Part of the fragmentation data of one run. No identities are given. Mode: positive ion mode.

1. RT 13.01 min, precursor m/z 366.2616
Ion m/z	rel_int
88.1128	64
201.0464	10
279.0934	100
366.2636	22

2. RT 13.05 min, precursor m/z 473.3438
Ion m/z	rel_int
413.2676	100
473.3459	98

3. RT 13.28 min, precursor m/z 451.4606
Ion m/z	rel_int
59.0626	51
60.0650	9
60.0823	10
88.1136	27
102.1280	100
350.3410	7
352.3595	8
391.0999	7
392.2893	6
451.4635	50

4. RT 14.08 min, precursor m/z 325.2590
Ion m/z	rel_int
84.0808	4
88.1130	100
127.0865	4
208.1697	8
223.1083	8
238.1575	12
242.1855	13
264.9902	11
283.1691	5
325.2628	76

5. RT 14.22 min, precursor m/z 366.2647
Ion m/z	rel_int
88.1127	70
201.0463	10
279.0933	100
366.2629	19

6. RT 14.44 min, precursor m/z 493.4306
Ion m/z	rel_int
102.1282	100
103.1314	26

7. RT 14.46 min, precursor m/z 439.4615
Ion m/z	rel_int
88.1133	100
102.1292	10
352.2009	8
352.2247	10
352.3598	22
357.1538	4
404.3218	7
422.3554	8
439.4610	71

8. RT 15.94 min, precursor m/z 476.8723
Ion m/z	rel_int
128.9518	23
263.0185	21
347.9967	24
356.9294	54
414.8269	21
416.9122	42
416.9795	100
432.9032	21
432.9657	29
433.0338	32

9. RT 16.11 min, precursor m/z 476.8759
Ion m/z	rel_int
88.1132	22
263.0203	25
313.0297	27
345.0973	23
347.9958	34
356.9640	64
372.9347	35
416.9097	100
416.9756	38
416.9961	19

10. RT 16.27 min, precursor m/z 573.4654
Ion m/z	rel_int
59.0625	18
88.1140	2
356.2927	2
413.2591	2
415.2756	3
453.1848	4
513.2133	2
513.2452	3
538.5035	3
573.4653	100

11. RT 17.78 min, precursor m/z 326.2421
Ion m/z	rel_int
88.1127	100
89.1162	6
239.1497	7
265.9551	8
309.2256	14

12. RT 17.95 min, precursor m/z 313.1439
Ion m/z	rel_int
91.0546	73
149.0228	100
192.8798	4
205.0862	31
234.8885	4
239.0681	5
253.0039	4
313.1446	55

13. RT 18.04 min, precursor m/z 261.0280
Ion m/z	rel_int
98.9765	100
99.9793	30
140.0023	31
140.9639	22
141.0047	27
141.0381	25
159.0301	35
160.0374	26
200.9737	34
201.0631	19

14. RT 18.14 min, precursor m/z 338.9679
Ion m/z	rel_int
98.9756	35
102.1277	7
158.9966	56
159.0327	17
174.9386	11
219.0176	27
219.0553	27
256.9644	71
279.0535	7
338.9693	100

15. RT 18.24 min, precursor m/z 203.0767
Ion m/z	rel_int
82.9986	100
101.0085	64
111.0046	4
143.0199	20
143.0550	90
161.0665	4
203.0752	7

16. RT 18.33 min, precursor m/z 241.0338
Ion m/z	rel_int
98.9755	13
180.9778	100
181.0158	6

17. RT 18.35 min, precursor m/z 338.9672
Ion m/z	rel_int
98.9755	29
158.9969	53
159.0326	20
174.9409	9
180.9784	8
219.0166	23
219.0558	29
256.9643	73
279.0730	11
338.9664	100

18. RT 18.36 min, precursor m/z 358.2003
Ion m/z	rel_int
88.1131	6
229.0384	5
256.9645	18
341.0941	100
358.1998	10

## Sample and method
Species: Rattus norvegicus
Study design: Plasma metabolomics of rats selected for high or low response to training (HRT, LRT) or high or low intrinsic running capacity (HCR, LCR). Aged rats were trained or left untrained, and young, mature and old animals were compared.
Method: RP LC-QTOF
Material: plasma
Study: Metabolomics Workbench ST000759 - GNPS - Age and exercise effect on metabolomics in rats
MassIVE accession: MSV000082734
